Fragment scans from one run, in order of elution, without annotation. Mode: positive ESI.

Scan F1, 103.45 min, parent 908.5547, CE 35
(891.4893, 100)|(889.8924, 20)|(859.5044, 14)|(841.5367, 16)|(829.4691, 6)|(810.5300, 4)|(787.6215, 8)|(786.9624, 17)|(781.2295, 13)|(778.8034, 10)|(776.1642, 23)|(738.5491, 6)|(699.1895, 7)|(697.5976, 6)|(683.3413, 4)|(655.1373, 5)|(653.2021, 7)|(610.8296, 18)|(609.0880, 9)|(594.6091, 17)|(521.0228, 7)|(502.5762, 5)|(431.2950, 4)|(429.1403, 7)|(357.3167, 26)|(341.2306, 8)|(329.2341, 11)|(313.0717, 15).

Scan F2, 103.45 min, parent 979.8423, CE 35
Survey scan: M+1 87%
(966.0325, 8)|(963.9094, 6)|(961.4131, 8)|(918.1970, 9)|(893.9016, 4)|(891.6775, 5)|(887.8069, 1)|(884.1075, 2)|(882.6714, 5)|(869.6191, 7)|(846.4123, 7)|(833.7021, 2)|(823.1969, 8)|(808.0677, 20)|(796.5185, 5)|(773.8059, 2)|(771.9528, 3)|(738.5814, 2)|(729.7755, 4)|(723.7169, 100)|(662.6025, 6)|(633.2309, 2)|(631.5728, 9)|(617.6349, 5)|(593.6710, 5)|(583.6331, 3)|(322.3067, 2).

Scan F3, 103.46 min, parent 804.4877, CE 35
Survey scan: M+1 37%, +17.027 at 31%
(787.2160, 100)|(760.7516, 17)|(683.6041, 23)|(665.7474, 15)|(597.4393, 5)|(551.0652, 16)|(546.1411, 18)|(496.3514, 13)|(485.1179, 22)|(442.9992, 23)|(373.2403, 41)|(367.3504, 17)|(338.7296, 7)|(286.8344, 10)|(271.2456, 36)|(255.0916, 29)|(219.9913, 7).

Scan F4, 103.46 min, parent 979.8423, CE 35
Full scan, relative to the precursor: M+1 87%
(963.3600, 11)|(962.6277, 53)|(913.6307, 4)|(879.1398, 5)|(877.1539, 5)|(850.4652, 17)|(809.1287, 5)|(807.7423, 19)|(759.3295, 14)|(733.1936, 6)|(724.7320, 100)|(723.7793, 24)|(717.5801, 9)|(529.7007, 15)|(523.3583, 14)|(377.0952, 7).

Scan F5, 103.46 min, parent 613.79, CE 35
(596.3531, 100)|(595.5076, 66)|(583.0981, 9)|(582.1689, 40)|(578.3343, 12)|(577.4902, 21)|(568.4971, 11)|(567.5328, 15)|(564.3010, 12)|(553.6339, 19)|(550.0569, 14)|(546.5582, 21)|(542.3687, 8)|(526.5737, 8)|(516.5041, 10)|(507.1940, 10)|(493.0221, 10)|(483.3047, 15)|(479.2286, 8)|(476.3113, 12)|(413.2800, 11)|(403.9636, 14)|(358.1967, 23)|(356.9831, 22)|(356.0755, 36)|(272.9446, 19)|(269.1215, 15)|(268.0787, 10).

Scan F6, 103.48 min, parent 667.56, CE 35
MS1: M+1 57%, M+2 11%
(649.7608, 7)|(636.7701, 1)|(636.1585, 1)|(618.6088, 3)|(617.5522, 1)|(608.6980, 1)|(607.6641, 1)|(606.6288, 2)|(601.4776, 1)|(600.7265, 2)|(593.6641, 2)|(563.4225, 2)|(535.5394, 1)|(534.5460, 2)|(523.5743, 1)|(513.1215, 29)|(512.2672, 3)|(495.5143, 100)|(451.4203, 2)|(429.0096, 8)|(411.4872, 30)|(390.6666, 1).

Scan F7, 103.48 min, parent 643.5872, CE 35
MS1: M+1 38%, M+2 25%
(626.4282, 29)|(625.7570, 44)|(612.3033, 100)|(597.4461, 32)|(594.6977, 41)|(593.6510, 7)|(591.6769, 24)|(576.6982, 7)|(568.7742, 6)|(558.5717, 9)|(538.0516, 10)|(536.0579, 9)|(508.5013, 21)|(483.1944, 17)|(471.2340, 11)|(446.2540, 13)|(444.2366, 9)|(439.1205, 23)|(434.3427, 13)|(432.9983, 9)|(397.0436, 18)|(392.3931, 9)|(375.2478, 13)|(355.3304, 12)|(327.1577, 10)|(326.3724, 21)|(243.1536, 6)|(222.8168, 10).

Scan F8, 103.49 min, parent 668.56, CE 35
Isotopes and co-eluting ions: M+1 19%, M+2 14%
(650.9975, 6)|(649.8808, 5)|(637.3390, 19)|(619.4810, 3)|(615.5634, 4)|(601.4965, 3)|(600.8032, 5)|(581.4748, 3)|(576.8348, 2)|(541.5143, 3)|(536.1671, 4)|(535.3845, 3)|(523.6685, 7)|(514.1075, 57)|(513.0089, 43)|(496.5870, 90)|(495.5728, 100)|(493.3964, 3)|(452.0767, 4)|(430.0370, 8)|(429.0901, 14)|(415.1600, 2)|(412.4782, 33)|(411.4758, 68)|(407.1204, 3)|(369.9437, 3)|(312.3561, 4)|(291.9132, 3).

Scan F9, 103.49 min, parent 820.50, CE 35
(803.4028, 100)|(788.5983, 5)|(761.9844, 7)|(760.8116, 6)|(759.5551, 3)|(756.6023, 3)|(739.4263, 7)|(732.5410, 6)|(715.3811, 4)|(699.2195, 48)|(684.2656, 3)|(646.6036, 6)|(595.2815, 15)|(591.9478, 3)|(567.3780, 8)|(565.2178, 3)|(561.6482, 3)|(538.3812, 4)|(523.4657, 9)|(521.0894, 3)|(479.2414, 5)|(477.2468, 7)|(463.1392, 11)|(416.8671, 4)|(317.2403, 4)|(315.3333, 5)|(294.9722, 6)|(253.2257, 5).

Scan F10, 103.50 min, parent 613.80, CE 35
(596.3949, 100)|(595.4473, 66)|(578.0903, 15)|(568.3555, 14)|(567.5645, 35)|(564.4294, 30)|(550.5045, 22)|(546.1011, 19)|(525.2305, 10)|(512.8282, 12)|(478.8528, 10)|(464.3200, 17)|(441.3364, 8)|(429.4167, 10)|(423.6838, 18)|(404.1771, 8)|(389.1461, 10)|(388.3654, 12)|(380.9913, 10)|(358.2586, 24)|(357.0521, 29)|(356.2733, 10)|(346.0025, 12)|(341.2219, 8)|(288.1028, 8)|(287.0858, 10)|(271.1152, 9)|(268.1673, 13).

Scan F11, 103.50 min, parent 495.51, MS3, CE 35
(479.5376, 97)|(312.9510, 10)|(261.0871, 40)|(243.0637, 100)|(241.1288, 9)|(239.3440, 25)|(227.1718, 12)|(187.3581, 10)|(165.1722, 17).

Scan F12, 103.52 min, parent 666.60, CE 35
(649.5097, 49)|(648.4244, 59)|(635.2501, 78)|(617.5662, 100)|(609.3875, 14)|(606.8032, 8)|(599.5486, 65)|(595.3904, 9)|(591.6368, 10)|(568.8804, 11)|(561.5880, 20)|(560.8666, 11)|(535.9767, 8)|(533.4966, 8)|(529.3099, 10)|(508.1093, 12)|(507.2217, 6)|(506.2877, 8)|(505.0653, 13)|(479.3529, 9)|(447.1250, 11)|(429.8174, 15)|(409.2520, 9)|(389.4071, 13)|(339.3604, 13)|(335.2653, 9)|(224.0531, 12)|(188.8883, 9).

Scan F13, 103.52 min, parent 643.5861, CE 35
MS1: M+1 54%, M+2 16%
(625.4037, 97)|(612.5381, 45)|(611.8878, 100)|(607.6272, 13)|(597.6265, 38)|(593.9755, 31)|(583.9670, 67)|(583.2301, 10)|(568.4164, 9)|(563.3308, 13)|(555.5865, 21)|(529.3212, 11)|(516.2146, 12)|(508.4517, 15)|(496.2952, 16)|(493.4519, 10)|(481.3984, 10)|(469.4614, 16)|(455.2868, 17)|(410.6979, 15)|(391.7314, 27)|(373.7328, 32)|(372.4413, 52)|(355.3833, 28)|(304.0517, 20)|(246.9331, 12)|(219.0154, 16)|(195.8783, 10).

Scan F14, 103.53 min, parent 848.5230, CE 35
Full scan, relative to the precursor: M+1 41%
(831.2314, 100)|(829.4118, 5)|(813.5392, 3)|(812.0341, 3)|(789.5679, 6)|(787.5651, 2)|(758.0571, 7)|(730.7305, 3)|(729.5040, 3)|(727.5930, 5)|(721.7990, 5)|(702.5612, 6)|(699.5089, 6)|(693.3011, 7)|(657.5827, 3)|(611.4715, 3)|(598.8016, 5)|(577.6406, 5)|(567.0963, 5)|(533.1964, 5)|(521.3391, 5)|(519.1295, 5)|(505.3799, 6)|(489.4796, 3)|(485.0641, 7)|(445.4476, 8)|(415.1448, 2)|(373.3241, 9).

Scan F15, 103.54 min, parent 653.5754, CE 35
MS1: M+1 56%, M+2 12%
(637.1368, 100)|(635.4578, 10)|(619.6315, 22)|(607.3547, 13)|(605.8438, 16)|(605.1854, 17)|(603.8577, 8)|(598.3651, 10)|(597.0989, 10)|(587.1103, 59)|(583.4028, 17)|(579.4589, 18)|(561.1621, 9)|(521.4868, 15)|(478.9952, 15)|(473.4274, 5)|(430.3779, 4)|(401.1401, 22)|(383.4060, 55)|(378.2650, 15)|(360.0563, 7)|(357.2589, 15)|(353.6664, 7)|(291.0407, 44)|(275.0865, 5)|(265.0104, 8)|(252.1014, 7)|(201.1020, 11).

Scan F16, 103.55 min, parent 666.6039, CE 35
(649.8976, 96)|(648.6463, 31)|(648.0031, 76)|(635.6684, 94)|(630.3983, 100)|(617.5217, 47)|(583.2939, 16)|(578.6679, 69)|(573.5461, 80)|(519.5679, 54)|(456.4675, 57)|(421.1346, 32)|(338.9053, 14)|(323.1013, 46).

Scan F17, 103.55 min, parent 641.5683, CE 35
(626.3832, 100)|(625.5621, 14)|(624.5350, 36)|(612.1927, 58)|(594.4515, 68)|(593.6501, 12)|(579.8459, 11)|(576.2746, 48)|(557.5326, 26)|(550.2753, 43)|(543.5414, 20)|(519.1677, 21)|(516.4078, 8)|(446.8260, 8)|(446.1124, 6)|(440.3494, 23)|(439.6827, 21)|(432.3755, 20)|(406.1413, 9)|(392.3349, 9)|(372.3363, 28)|(364.2175, 9)|(355.0509, 38)|(354.3544, 17)|(303.1580, 18)|(288.0023, 6)|(235.2780, 13)|(192.0148, 9).

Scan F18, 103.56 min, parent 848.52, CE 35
(831.3336, 100)|(829.4176, 4)|(787.8337, 6)|(767.5584, 13)|(727.6285, 14)|(725.3150, 9)|(715.4669, 12)|(687.3754, 4)|(655.4107, 10)|(595.5108, 22)|(567.2443, 22)|(536.5371, 10)|(518.7571, 18)|(446.3839, 13)|(381.0953, 21)|(375.2740, 25)|(373.1669, 7)|(308.9360, 7)|(251.2085, 11).

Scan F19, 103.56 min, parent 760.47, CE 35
(743.3036, 100)|(742.0098, 12)|(713.3096, 2)|(699.3940, 10)|(697.6947, 2)|(693.5326, 6)|(674.5110, 3)|(673.0317, 4)|(653.6086, 3)|(639.4658, 12)|(637.0936, 4)|(609.0994, 4)|(561.8970, 2)|(549.1700, 3)|(523.2161, 3)|(519.2436, 1)|(492.7567, 2)|(440.4802, 2)|(417.0379, 4)|(401.1361, 2)|(375.2901, 2)|(373.3586, 4)|(353.0165, 4)|(342.3790, 3)|(329.0937, 5)|(265.0147, 1)|(254.1542, 2)|(243.9949, 1).

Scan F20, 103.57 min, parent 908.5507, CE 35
(891.3017, 100)|(881.3325, 9)|(873.8384, 7)|(872.3779, 5)|(787.1530, 45)|(780.7438, 3)|(761.9683, 4)|(696.4056, 6)|(638.1077, 4)|(637.3791, 7)|(609.4710, 3)|(607.2387, 3)|(593.3930, 9)|(533.3101, 4)|(523.2675, 6)|(516.7631, 4)|(491.5076, 6)|(477.2193, 9)|(475.3228, 4)|(441.0762, 5)|(431.0353, 3)|(419.3065, 4)|(417.2875, 4)|(413.3638, 5)|(373.2635, 5)|(365.3896, 4)|(328.9674, 17)|(303.0723, 4).

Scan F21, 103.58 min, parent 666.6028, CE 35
(649.3309, 27)|(648.6157, 57)|(635.2224, 53)|(631.1676, 18)|(620.6787, 13)|(617.4814, 100)|(607.8149, 34)|(607.1349, 12)|(603.7335, 12)|(599.4902, 15)|(598.8354, 32)|(594.4200, 15)|(585.2303, 20)|(581.4753, 20)|(566.7988, 15)|(531.7982, 17)|(516.8917, 16)|(508.4438, 20)|(451.1054, 39)|(443.5305, 21)|(437.0836, 14)|(419.3136, 13)|(403.3796, 10)|(371.8001, 11)|(341.2820, 11)|(309.3599, 19)|(255.2259, 13)|(251.0697, 21).

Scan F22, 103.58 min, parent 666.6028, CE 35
(650.3824, 5)|(649.5157, 29)|(636.4211, 4)|(635.6344, 4)|(625.5987, 13)|(623.5685, 5)|(621.9482, 7)|(618.7047, 13)|(617.0462, 9)|(604.4038, 9)|(600.2700, 10)|(579.4711, 7)|(567.8019, 5)|(547.8460, 5)|(541.1843, 18)|(540.3333, 10)|(523.5492, 58)|(513.1089, 41)|(495.5817, 100)|(467.4617, 12)|(466.7063, 6)|(429.1920, 29)|(417.2356, 4)|(411.3698, 53)|(400.8768, 6)|(354.2744, 6)|(346.4003, 4)|(279.0104, 5).

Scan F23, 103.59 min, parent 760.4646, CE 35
(743.9924, 4)|(743.2442, 100)|(741.9769, 15)|(729.5273, 4)|(713.9604, 2)|(699.6876, 6)|(685.7936, 2)|(675.2053, 3)|(657.3409, 6)|(639.2130, 16)|(636.7172, 3)|(612.4179, 4)|(611.4128, 7)|(568.5552, 8)|(553.3133, 4)|(551.0773, 4)|(533.3741, 2)|(507.3707, 2)|(499.3796, 6)|(473.0775, 7)|(464.6802, 5)|(462.4688, 2)|(441.3906, 3)|(419.2614, 4)|(393.2024, 3)|(373.3499, 7)|(353.2548, 5)|(315.3613, 2).

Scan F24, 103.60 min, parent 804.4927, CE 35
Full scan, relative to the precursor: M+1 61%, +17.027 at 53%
(787.9930, 7)|(787.3188, 100)|(786.7037, 36)|(785.4424, 8)|(771.4846, 8)|(769.2349, 5)|(760.8519, 7)|(759.4399, 5)|(744.7696, 6)|(743.2985, 5)|(699.3007, 15)|(683.3143, 28)|(631.6364, 9)|(591.5738, 4)|(585.9219, 7)|(547.2723, 5)|(527.2313, 4)|(491.4127, 13)|(447.2682, 4)|(445.4728, 6)|(417.3200, 7)|(401.3748, 6)|(374.9879, 4)|(372.9459, 8)|(338.8239, 5)|(331.2009, 6)|(301.2697, 7)|(265.1103, 4).

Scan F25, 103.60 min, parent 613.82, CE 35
(596.4006, 100)|(595.6878, 35)|(582.2267, 20)|(578.4835, 13)|(571.5435, 11)|(567.5305, 10)|(564.3381, 42)|(556.8160, 8)|(550.0596, 8)|(548.6667, 10)|(546.6213, 29)|(528.7930, 10)|(522.4170, 8)|(513.6038, 7)|(478.8853, 7)|(462.0642, 11)|(450.3519, 15)|(441.4088, 26)|(414.3491, 27)|(413.2369, 10)|(375.8411, 8)|(358.2982, 18)|(357.2249, 34)|(356.2377, 9)|(355.4111, 16)|(271.2279, 11)|(267.9625, 8)|(211.1018, 12).

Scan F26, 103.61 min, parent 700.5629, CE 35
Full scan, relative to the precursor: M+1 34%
(683.2455, 100)|(682.0349, 18)|(669.4398, 28)|(655.2034, 7)|(651.5904, 34)|(623.3002, 7)|(615.5776, 5)|(585.8056, 7)|(573.3384, 7)|(551.2786, 5)|(537.6163, 13)|(523.6849, 11)|(515.2719, 7)|(507.4819, 12)|(496.1315, 5)|(490.7735, 6)|(479.4239, 7)|(435.2256, 5)|(433.2748, 10)|(425.2151, 6)|(419.3561, 5)|(402.1612, 6)|(382.4401, 6)|(379.0474, 5)|(313.0680, 6)|(310.7325, 6)|(287.2299, 11)|(214.2722, 5).

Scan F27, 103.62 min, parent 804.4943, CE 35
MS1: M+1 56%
(787.4073, 78)|(786.7591, 100)|(758.7338, 13)|(757.9965, 6)|(747.3745, 11)|(743.4273, 7)|(741.5699, 12)|(737.4494, 15)|(729.1631, 15)|(683.2588, 30)|(638.9689, 30)|(633.4550, 9)|(607.8456, 8)|(591.2504, 12)|(522.2604, 9)|(476.7809, 24)|(461.3228, 11)|(444.9988, 18)|(429.3248, 9)|(357.2543, 28)|(353.1189, 14)|(311.1237, 20).

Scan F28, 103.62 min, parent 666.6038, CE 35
(650.3839, 20)|(649.5332, 73)|(639.8040, 22)|(635.3587, 46)|(625.2411, 12)|(623.7282, 7)|(622.2491, 8)|(618.5794, 28)|(608.5164, 7)|(604.5046, 10)|(597.0753, 15)|(594.2654, 29)|(541.5623, 29)|(540.9178, 19)|(523.5846, 100)|(521.3666, 8)|(513.4063, 8)|(495.7418, 38)|(441.5007, 15)|(437.6660, 7)|(429.3939, 7)|(411.0508, 10)|(383.3286, 46)|(331.2375, 26)|(311.3810, 9)|(310.3101, 34)|(295.3057, 11)|(219.0681, 9).

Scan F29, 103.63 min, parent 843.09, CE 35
(825.8585, 30)|(806.4660, 45)|(805.1286, 18)|(799.0892, 49)|(793.0336, 33)|(767.6428, 37)|(740.8179, 27)|(733.2469, 47)|(732.3857, 19)|(712.6599, 28)|(683.2619, 100)|(612.7881, 34)|(605.4431, 51)|(587.2358, 35)|(567.3415, 76)|(566.4254, 69)|(553.4059, 89)|(545.5820, 51)|(542.9019, 36)|(519.3344, 39)|(479.3857, 38)|(453.3970, 55)|(360.8482, 28)|(339.2243, 26)|(323.3743, 24)|(313.3513, 58)|(294.6853, 28)|(284.8121, 58).

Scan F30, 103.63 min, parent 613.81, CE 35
(596.4235, 100)|(595.5473, 76)|(582.1099, 12)|(580.1770, 13)|(578.3309, 12)|(568.6749, 9)|(567.8350, 22)|(564.4584, 10)|(553.3633, 13)|(508.4229, 13)|(490.9564, 14)|(479.0960, 10)|(451.2540, 13)|(446.5104, 11)|(441.1501, 38)|(439.1863, 12)|(419.4044, 11)|(413.3344, 32)|(411.3715, 9)|(404.1818, 9)|(358.1768, 28)|(357.2747, 22)|(355.0942, 29)|(288.2567, 14)|(284.1964, 10)|(267.9875, 12)|(233.2362, 9)|(225.1592, 12).

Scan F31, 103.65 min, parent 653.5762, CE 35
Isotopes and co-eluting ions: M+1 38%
(636.8382, 8)|(635.6302, 100)|(611.0402, 13)|(608.2855, 7)|(603.3930, 20)|(597.6108, 8)|(586.6545, 7)|(572.5497, 13)|(549.3938, 12)|(548.7915, 7)|(509.7008, 11)|(490.0554, 11)|(465.3503, 11)|(459.6841, 19)|(425.4185, 9)|(401.0275, 34)|(394.2954, 7)|(389.4434, 22)|(383.4228, 48)|(359.1236, 8)|(341.2371, 10)|(247.2369, 7)|(243.1443, 10)|(233.2289, 7)|(219.0534, 9)|(215.1414, 22)|(187.9707, 6)|(167.0547, 9).

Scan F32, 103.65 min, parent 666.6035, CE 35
(649.3369, 15)|(636.5436, 29)|(632.2753, 7)|(625.8014, 24)|(624.2153, 14)|(623.2316, 7)|(622.1910, 27)|(617.8417, 10)|(608.6734, 7)|(604.0106, 9)|(600.3550, 21)|(597.4035, 7)|(593.4141, 8)|(553.6649, 19)|(541.3046, 83)|(523.4948, 100)|(506.0067, 11)|(495.7256, 21)|(483.1906, 7)|(457.3208, 13)|(439.1707, 6)|(413.0717, 14)|(411.3412, 23)|(401.3077, 13)|(395.1897, 7)|(373.3569, 8)|(351.3757, 10)|(292.3019, 7).

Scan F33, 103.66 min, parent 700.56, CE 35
(683.1527, 100)|(681.6805, 28)|(669.7722, 24)|(669.1609, 16)|(664.8612, 29)|(658.0611, 16)|(647.2556, 21)|(641.4104, 12)|(633.2938, 27)|(567.0323, 11)|(551.5705, 18)|(509.6096, 13)|(480.3779, 29)|(469.4376, 11)|(451.3118, 12)|(439.2054, 24)|(432.7820, 23)|(419.4506, 24)|(397.1141, 14)|(393.4334, 16)|(377.7814, 25)|(375.2894, 41)|(359.3087, 9)|(330.7948, 11)|(323.1901, 8)|(287.0870, 16)|(285.7180, 12)|(243.2404, 18).

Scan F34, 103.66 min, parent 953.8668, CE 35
(937.8215, 16)|(936.2064, 100)|(918.3969, 15)|(904.6799, 15)|(835.7608, 31)|(832.6657, 40)|(832.0169, 31)|(805.6432, 8)|(793.5193, 10)|(742.2055, 23)|(653.1717, 15)|(553.5546, 46)|(534.4901, 27)|(524.2644, 12)|(513.5364, 26)|(428.0472, 9).

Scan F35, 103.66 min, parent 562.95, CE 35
(545.3653, 91)|(544.1872, 100)|(535.1136, 22)|(530.9598, 52)|(530.2709, 36)|(527.0641, 36)|(516.9594, 23)|(512.4180, 12)|(503.5882, 19)|(500.3550, 20)|(499.1470, 16)|(498.3463, 15)|(495.2922, 32)|(492.1247, 37)|(489.2791, 26)|(477.5131, 61)|(476.6937, 12)|(457.2858, 14)|(393.1986, 14)|(373.3743, 17)|(352.3116, 39)|(288.1741, 65)|(283.1857, 38)|(271.0153, 17)|(259.1771, 16)|(244.8912, 22)|(223.2493, 17)|(172.7969, 17).

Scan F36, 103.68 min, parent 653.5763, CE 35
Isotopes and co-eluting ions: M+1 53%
(635.5312, 100)|(621.3816, 10)|(607.4897, 14)|(604.2497, 34)|(597.1966, 10)|(583.6118, 11)|(569.3750, 24)|(565.3036, 25)|(558.3221, 10)|(541.7375, 9)|(485.3344, 11)|(471.4492, 24)|(443.3275, 19)|(441.4490, 9)|(401.0538, 20)|(389.1941, 18)|(383.4180, 58)|(361.6937, 12)|(355.4114, 20)|(345.1594, 21)|(327.3219, 11)|(325.2457, 22)|(323.3447, 10)|(290.9701, 15)|(288.0587, 9)|(232.9969, 12)|(217.2467, 9)|(201.0234, 12).

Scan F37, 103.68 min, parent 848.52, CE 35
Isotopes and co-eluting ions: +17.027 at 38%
(831.4009, 100)|(830.3309, 14)|(813.6426, 5)|(802.8994, 4)|(798.7651, 9)|(749.4618, 4)|(744.3222, 10)|(728.9423, 5)|(721.6182, 10)|(705.9407, 4)|(700.7001, 11)|(698.9807, 12)|(683.0993, 8)|(681.1417, 7)|(625.5449, 6)|(618.4230, 5)|(592.9313, 5)|(548.3734, 4)|(522.1420, 17)|(508.2768, 7)|(495.5021, 5)|(483.4498, 6)|(469.0937, 7)|(461.1495, 5)|(441.1093, 5)|(405.4985, 5)|(373.2120, 12)|(313.0815, 4).

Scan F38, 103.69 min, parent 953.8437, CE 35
(937.8549, 32)|(936.4332, 100)|(926.5065, 10)|(917.2000, 23)|(910.5626, 4)|(908.5264, 3)|(899.6342, 10)|(889.4916, 11)|(872.1749, 14)|(858.4041, 6)|(832.4183, 10)|(831.7327, 6)|(826.7516, 5)|(813.5900, 4)|(765.3013, 7)|(727.8555, 7)|(681.3574, 3)|(656.6996, 3)|(478.2109, 9)|(477.2306, 4)|(465.3494, 6)|(441.8803, 6)|(417.4240, 2)|(375.0465, 4)|(357.1723, 5)|(352.1202, 4)|(321.0400, 8).

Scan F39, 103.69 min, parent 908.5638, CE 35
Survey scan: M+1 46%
(891.3877, 15)|(876.6351, 10)|(873.5867, 35)|(871.7582, 16)|(861.9753, 25)|(799.9127, 60)|(787.4946, 100)|(784.7812, 32)|(768.7724, 14)|(736.1641, 15)|(718.7060, 32)|(654.0353, 27)|(637.3682, 28)|(477.5022, 27)|(469.4057, 61)|(460.8032, 44)|(413.4506, 60)|(329.2651, 15)|(309.1005, 19).

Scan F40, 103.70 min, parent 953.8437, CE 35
(682.7269, 100)|(667.8704, 60)|(479.5060, 23)|(411.7207, 46).

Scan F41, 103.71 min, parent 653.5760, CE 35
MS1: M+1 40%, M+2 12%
(637.0812, 20)|(636.4576, 16)|(635.6357, 100)|(634.8277, 44)|(625.4323, 17)|(607.3311, 34)|(604.5028, 33)|(603.7168, 23)|(585.2023, 14)|(576.6281, 17)|(523.7944, 29)|(511.6982, 43)|(486.6944, 22)|(479.8054, 14)|(467.4554, 14)|(401.1761, 34)|(389.0021, 26)|(383.3442, 84)|(369.2920, 17)|(333.2565, 25)|(327.2687, 23)|(305.0438, 35)|(271.1092, 13)|(257.9612, 13)|(246.9948, 21)|(218.9372, 20)|(215.1962, 23)|(189.1482, 21).

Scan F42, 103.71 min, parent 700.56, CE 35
(683.2993, 100)|(681.5070, 15)|(669.3502, 8)|(668.6902, 12)|(665.2017, 19)|(655.3142, 7)|(651.1906, 23)|(642.6382, 6)|(633.4835, 16)|(608.5116, 8)|(589.2578, 5)|(577.6779, 5)|(537.6068, 12)|(535.5745, 9)|(524.2883, 8)|(519.3893, 9)|(515.1572, 8)|(502.4427, 9)|(491.0455, 5)|(451.3204, 6)|(448.6691, 5)|(433.3126, 16)|(413.3065, 9)|(404.0532, 5)|(403.2221, 6)|(375.0032, 10)|(355.1462, 4)|(347.4241, 5).

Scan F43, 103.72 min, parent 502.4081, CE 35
(485.4527, 27)|(484.3930, 14)|(470.9704, 32)|(466.7267, 6)|(456.3342, 3)|(453.3437, 100)|(451.5088, 5)|(447.2747, 3)|(442.5282, 2)|(411.0619, 2)|(395.0899, 3)|(393.6916, 10)|(379.2965, 3)|(376.9658, 2)|(375.2612, 4)|(365.4108, 4)|(355.2993, 10)|(331.9271, 5)|(265.1720, 1)|(253.1370, 2)|(229.0883, 4)|(213.2402, 4)|(209.1036, 2)|(206.0144, 1)|(201.0154, 3)|(176.8874, 2)|(168.9455, 3)|(165.0538, 8).

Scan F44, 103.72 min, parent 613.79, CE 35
(596.4481, 85)|(595.7354, 100)|(582.4388, 63)|(577.7519, 24)|(569.1298, 9)|(568.0259, 53)|(564.5350, 54)|(557.7878, 8)|(553.2151, 18)|(505.4628, 9)|(479.1407, 23)|(469.1087, 15)|(441.2131, 30)|(423.2252, 9)|(404.2631, 15)|(394.3275, 9)|(370.3303, 7)|(359.0435, 35)|(358.0321, 16)|(357.1636, 17)|(356.3709, 34)|(355.2868, 25)|(345.3936, 8)|(337.3860, 11)|(335.6515, 9)|(299.1277, 17)|(286.8671, 8)|(270.0134, 8).

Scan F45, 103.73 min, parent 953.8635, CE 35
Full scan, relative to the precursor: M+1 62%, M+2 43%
(936.3298, 100)|(908.2538, 24)|(900.5930, 21)|(890.8727, 38)|(890.1948, 25)|(878.4393, 38)|(860.0972, 22)|(833.6299, 32)|(831.3366, 37)|(824.7399, 55)|(754.8807, 44)|(739.6788, 31)|(728.1855, 38)|(659.5574, 76)|(591.2901, 67)|(530.7686, 38)|(530.0512, 44)|(509.3112, 34)|(508.4868, 60)|(478.3237, 27)|(464.0021, 33)|(427.3504, 52)|(415.2343, 66)|(397.3377, 42)|(360.0658, 27)|(330.3937, 46)|(285.0442, 70)|(269.3163, 47).

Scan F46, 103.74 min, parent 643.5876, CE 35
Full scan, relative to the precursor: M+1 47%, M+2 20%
(634.9852, 10)|(627.3068, 100)|(626.5579, 17)|(613.3525, 22)|(609.1981, 4)|(595.4481, 21)|(584.1788, 21)|(574.9590, 11)|(565.9720, 10)|(543.2416, 11)|(525.4377, 5)|(523.3231, 35)|(518.3632, 30)|(498.3630, 6)|(495.5023, 5)|(467.8044, 8)|(459.0704, 6)|(453.3219, 6)|(424.3560, 5)|(419.4878, 7)|(401.2154, 17)|(373.0335, 4)|(357.2598, 10)|(347.0793, 7)|(335.0611, 5)|(329.9876, 7)|(275.0804, 4)|(193.1584, 10).

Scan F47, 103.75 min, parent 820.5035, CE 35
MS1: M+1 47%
(803.3311, 100)|(789.4873, 10)|(788.1685, 7)|(784.9494, 6)|(783.9745, 6)|(773.6758, 7)|(771.8437, 6)|(770.7385, 7)|(760.4963, 5)|(757.5474, 4)|(753.6180, 10)|(746.5989, 4)|(743.9905, 4)|(715.7717, 6)|(699.2689, 74)|(689.7728, 4)|(655.3359, 7)|(595.3400, 11)|(593.4133, 9)|(567.4009, 5)|(550.4812, 4)|(520.8474, 7)|(510.6097, 4)|(493.4494, 5)|(465.7303, 5)|(463.3624, 3)|(433.4953, 6)|(329.2261, 6).

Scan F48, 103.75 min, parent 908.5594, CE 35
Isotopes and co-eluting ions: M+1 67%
(891.6246, 100)|(890.9677, 92)|(877.0587, 16)|(863.6127, 13)|(862.7996, 22)|(861.8307, 7)|(858.8992, 8)|(847.5813, 6)|(840.6804, 26)|(822.6756, 12)|(803.8138, 6)|(795.4713, 7)|(787.3249, 74)|(762.5618, 10)|(715.3405, 7)|(697.5273, 19)|(685.6872, 7)|(643.5182, 8)|(624.5234, 22)|(601.3804, 7)|(593.8198, 11)|(545.6895, 7)|(477.3535, 21)|(419.4064, 9)|(409.4734, 6)|(353.2123, 7)|(337.2526, 6)|(308.8872, 8).

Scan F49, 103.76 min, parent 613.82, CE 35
(596.3955, 100)|(595.6812, 83)|(568.1839, 57)|(566.6729, 26)|(564.1935, 85)|(554.4001, 27)|(553.3297, 22)|(552.4300, 30)|(550.3194, 16)|(546.8731, 23)|(527.1694, 31)|(509.0788, 35)|(492.0227, 42)|(486.6514, 25)|(479.3127, 13)|(464.2880, 28)|(459.9930, 15)|(436.2938, 18)|(431.1533, 23)|(413.3403, 20)|(403.1992, 20)|(401.7350, 17)|(357.1784, 18)|(333.1147, 20)|(314.2090, 35)|(287.0788, 23)|(270.9773, 26)|(179.1798, 12).

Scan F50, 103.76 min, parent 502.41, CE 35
(485.2139, 24)|(484.1363, 18)|(471.0991, 35)|(467.1237, 7)|(453.3168, 100)|(451.5513, 6)|(442.3252, 6)|(437.2347, 4)|(434.9957, 7)|(418.2523, 5)|(409.0360, 4)|(399.0706, 3)|(375.3878, 5)|(370.0945, 4)|(343.3899, 6)|(327.3535, 10)|(318.3036, 5)|(307.1172, 3)|(291.2225, 3)|(289.1537, 4)|(282.0059, 7)|(278.1510, 3)|(232.2719, 2)|(225.0605, 6)|(223.2435, 3)|(202.9969, 4)|(177.1792, 4)|(172.8727, 7).

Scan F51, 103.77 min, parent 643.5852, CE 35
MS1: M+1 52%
(628.1595, 9)|(627.0527, 100)|(626.1927, 22)|(613.4977, 10)|(609.3661, 50)|(607.8671, 10)|(602.6067, 12)|(595.2862, 98)|(579.4193, 14)|(577.1796, 27)|(559.2106, 16)|(557.6928, 18)|(556.7000, 12)|(551.7268, 8)|(532.6815, 11)|(531.2662, 19)|(523.3799, 70)|(522.7194, 10)|(520.9559, 10)|(511.2979, 12)|(498.4620, 10)|(493.2853, 13)|(470.5435, 14)|(467.4067, 25)|(463.1133, 12)|(389.0900, 9)|(316.8752, 18)|(212.9631, 12).

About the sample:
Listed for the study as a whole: food metagenome, blank sample
Mass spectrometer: LTQ-FT (Thermo Fisher Scientific)
This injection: organism: food metagenome; food: Yogurt
Dataset: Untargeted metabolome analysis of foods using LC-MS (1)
